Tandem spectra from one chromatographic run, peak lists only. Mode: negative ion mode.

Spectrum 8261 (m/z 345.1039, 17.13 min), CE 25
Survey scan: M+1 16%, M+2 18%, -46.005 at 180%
mz,intensity
202.928,48
239.041,93
299.099,100
305.799,28
310.939,39

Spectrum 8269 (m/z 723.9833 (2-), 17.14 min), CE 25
mz,intensity
97.610,4
98.270,5
118.728,5
134.553,4
152.995,11
178.048,4
229.697,6
279.233,100
280.238,23
281.247,28
415.226,17
692.949,4
1091.724,5

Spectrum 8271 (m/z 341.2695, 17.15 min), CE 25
mz,intensity
75.008,100
89.023,26
228.788,29
281.088,20
297.244,74
301.231,21
341.271,27

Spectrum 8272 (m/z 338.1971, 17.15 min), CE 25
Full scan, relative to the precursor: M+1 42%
mz,intensity
77.407,69
98.268,63
102.860,59
104.393,56
108.515,62
132.741,63
146.732,56
150.314,61
198.456,59
231.326,81
301.217,100
334.968,64

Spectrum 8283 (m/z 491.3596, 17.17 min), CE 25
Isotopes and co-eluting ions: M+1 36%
mz,intensity
90.923,89
110.653,82
121.203,73
134.771,74
144.901,81
460.642,100

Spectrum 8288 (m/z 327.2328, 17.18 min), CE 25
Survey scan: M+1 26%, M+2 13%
mz,intensity
75.008,79
112.088,33
126.963,38
142.823,35
283.242,100

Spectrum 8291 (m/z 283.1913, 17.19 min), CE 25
mz,intensity
98.854,9
144.898,10
168.043,8
221.190,15
265.180,15
283.194,100

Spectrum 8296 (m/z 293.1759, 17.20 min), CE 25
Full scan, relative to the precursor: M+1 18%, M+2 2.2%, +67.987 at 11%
mz,intensity
193.159,36
208.065,7
220.146,16
221.154,72
236.105,100
249.186,21
293.177,69

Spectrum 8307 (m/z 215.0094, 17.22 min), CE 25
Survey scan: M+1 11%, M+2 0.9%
mz,intensity
214.960,1
215.009,100
215.048,1
215.058,1
215.128,1

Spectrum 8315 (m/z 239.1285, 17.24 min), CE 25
mz,intensity
102.956,100
123.868,18
146.990,19
177.092,30
195.045,26
195.102,20
195.139,80
223.028,94
239.129,84

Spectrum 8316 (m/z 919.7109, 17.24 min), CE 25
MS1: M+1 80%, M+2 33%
mz,intensity
110.929,20
420.343,19
741.608,100
873.712,24

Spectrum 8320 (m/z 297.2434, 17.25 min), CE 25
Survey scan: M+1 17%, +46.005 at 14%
mz,intensity
216.143,3
297.243,100

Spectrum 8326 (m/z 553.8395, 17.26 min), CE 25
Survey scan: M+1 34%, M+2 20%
mz,intensity
77.085,16
106.122,16
140.892,18
198.213,17
301.232,100
347.016,18
366.911,23
408.181,21

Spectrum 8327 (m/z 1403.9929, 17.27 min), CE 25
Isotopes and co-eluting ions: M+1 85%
mz,intensity
132.941,25
152.995,57
155.898,25
255.233,100
281.249,37
391.228,40
673.489,41
1403.989,55

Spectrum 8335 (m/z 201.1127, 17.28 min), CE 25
mz,intensity
97.028,6
99.924,14
110.942,4
139.076,10
139.112,25
156.894,7
157.086,13
158.893,18
159.892,3
183.067,4
183.101,14
191.239,3
201.113,100

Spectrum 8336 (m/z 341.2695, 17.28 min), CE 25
mz,intensity
75.008,100
89.024,20
239.041,36
281.088,33
283.265,38
297.243,58
301.208,38
301.242,28

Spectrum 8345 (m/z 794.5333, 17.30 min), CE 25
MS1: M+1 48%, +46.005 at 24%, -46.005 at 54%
mz,intensity
79.074,30
281.249,42
283.264,55
301.229,69
303.234,100
691.821,30

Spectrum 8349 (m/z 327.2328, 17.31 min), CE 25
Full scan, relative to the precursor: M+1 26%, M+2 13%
mz,intensity
75.007,27
281.247,15
283.245,68
286.964,18
327.229,100

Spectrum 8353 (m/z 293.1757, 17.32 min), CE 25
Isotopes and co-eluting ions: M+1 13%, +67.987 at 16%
mz,intensity
193.159,20
208.065,10
220.147,17
221.154,76
236.077,3
236.105,100
249.185,11
293.177,64

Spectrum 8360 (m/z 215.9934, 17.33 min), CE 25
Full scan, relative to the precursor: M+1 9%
mz,intensity
125.872,1
144.008,2
157.862,1
215.993,100

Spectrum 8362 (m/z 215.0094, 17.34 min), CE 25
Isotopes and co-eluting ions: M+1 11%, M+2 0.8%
mz,intensity
182.858,1
215.009,100

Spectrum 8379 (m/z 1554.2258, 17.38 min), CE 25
mz,intensity
79.259,38
88.458,34
97.023,36
110.940,41
139.633,37
142.819,37
145.455,42
160.864,35
193.993,42
261.181,41
301.204,100
320.817,41
398.815,42
427.230,45

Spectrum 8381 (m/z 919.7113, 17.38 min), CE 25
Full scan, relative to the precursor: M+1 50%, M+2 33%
mz,intensity
167.094,18
289.208,18
301.224,51
451.975,18
741.598,100
873.707,30

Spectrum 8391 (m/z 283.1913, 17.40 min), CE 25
mz,intensity
211.207,11
239.201,9
265.182,27
283.195,100

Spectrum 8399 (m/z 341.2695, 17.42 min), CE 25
mz,intensity
75.007,100
113.023,16
181.104,14
239.042,22
281.089,40
283.265,35
297.244,58
299.222,15
301.204,35
301.244,33
341.272,29

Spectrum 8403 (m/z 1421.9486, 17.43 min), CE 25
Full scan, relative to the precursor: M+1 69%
mz,intensity
78.958,31
110.934,35
152.995,58
226.860,63
226.883,58
279.233,100
301.231,58
669.449,38
739.559,32
1073.934,35
1392.626,33
1421.957,54

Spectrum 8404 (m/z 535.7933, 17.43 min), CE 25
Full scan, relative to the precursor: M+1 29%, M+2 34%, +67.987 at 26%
mz,intensity
92.782,57
93.590,60
118.202,66
148.699,59
157.287,59
209.826,59
235.431,58
279.573,54
329.786,100
336.170,66

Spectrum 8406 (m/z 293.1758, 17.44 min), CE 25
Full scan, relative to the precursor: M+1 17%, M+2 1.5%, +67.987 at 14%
mz,intensity
193.159,22
208.064,10
220.146,18
221.154,69
236.105,100
249.185,13
293.177,74

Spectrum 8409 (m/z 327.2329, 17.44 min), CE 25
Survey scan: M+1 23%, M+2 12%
mz,intensity
75.007,21
229.196,15
234.295,12
283.242,52
301.231,29
327.230,100

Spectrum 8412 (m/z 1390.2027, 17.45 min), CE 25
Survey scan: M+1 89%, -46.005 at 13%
mz,intensity
85.030,48
110.941,70
239.926,56
279.950,58
301.204,83
301.239,100
434.258,57
483.591,69
775.602,63

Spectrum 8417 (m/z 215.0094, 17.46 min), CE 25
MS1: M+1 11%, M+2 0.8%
mz,intensity
182.859,1
215.009,100

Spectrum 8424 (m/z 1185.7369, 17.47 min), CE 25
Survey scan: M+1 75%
mz,intensity
78.958,30
100.860,25
152.995,100
279.232,83
433.238,62
695.463,28
1093.100,33
1185.745,61

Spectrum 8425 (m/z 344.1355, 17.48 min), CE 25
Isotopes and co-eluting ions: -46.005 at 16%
mz,intensity
227.127,54
227.150,100
301.199,62
301.234,59

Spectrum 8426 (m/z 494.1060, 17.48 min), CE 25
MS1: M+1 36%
mz,intensity
75.410,24
119.557,25
126.220,27
229.674,29
456.134,50
458.129,100
494.104,68

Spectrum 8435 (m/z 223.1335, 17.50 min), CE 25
mz,intensity
135.080,11
146.897,28
161.885,33
162.892,66
179.107,21
181.122,22
190.887,49
223.133,100

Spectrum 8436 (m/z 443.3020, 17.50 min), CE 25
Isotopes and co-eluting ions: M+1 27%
mz,intensity
108.117,22
110.919,19
113.023,100
168.025,24
181.007,20
227.164,48
236.283,20
301.232,47

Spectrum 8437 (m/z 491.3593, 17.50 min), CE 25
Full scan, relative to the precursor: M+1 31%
mz,intensity
231.327,100
413.853,59

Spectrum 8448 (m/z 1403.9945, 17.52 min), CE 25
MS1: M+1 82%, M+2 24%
mz,intensity
91.986,48
110.931,52
255.231,82
281.250,49
334.085,53
1345.821,50
1404.003,100

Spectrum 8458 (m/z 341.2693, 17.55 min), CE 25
mz,intensity
75.008,100
83.038,15
200.167,15
222.839,22
239.040,28
281.087,39
283.264,27
297.243,60
341.272,18

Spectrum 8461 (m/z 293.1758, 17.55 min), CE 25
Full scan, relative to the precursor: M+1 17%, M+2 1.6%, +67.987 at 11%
mz,intensity
193.159,14
208.064,11
220.146,17
221.154,73
236.105,100
249.186,8
293.178,67

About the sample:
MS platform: Thermo Q Exactive Plus Orbitrap
Run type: pooled QC
Method: negative mode, reversed phase C18
Sample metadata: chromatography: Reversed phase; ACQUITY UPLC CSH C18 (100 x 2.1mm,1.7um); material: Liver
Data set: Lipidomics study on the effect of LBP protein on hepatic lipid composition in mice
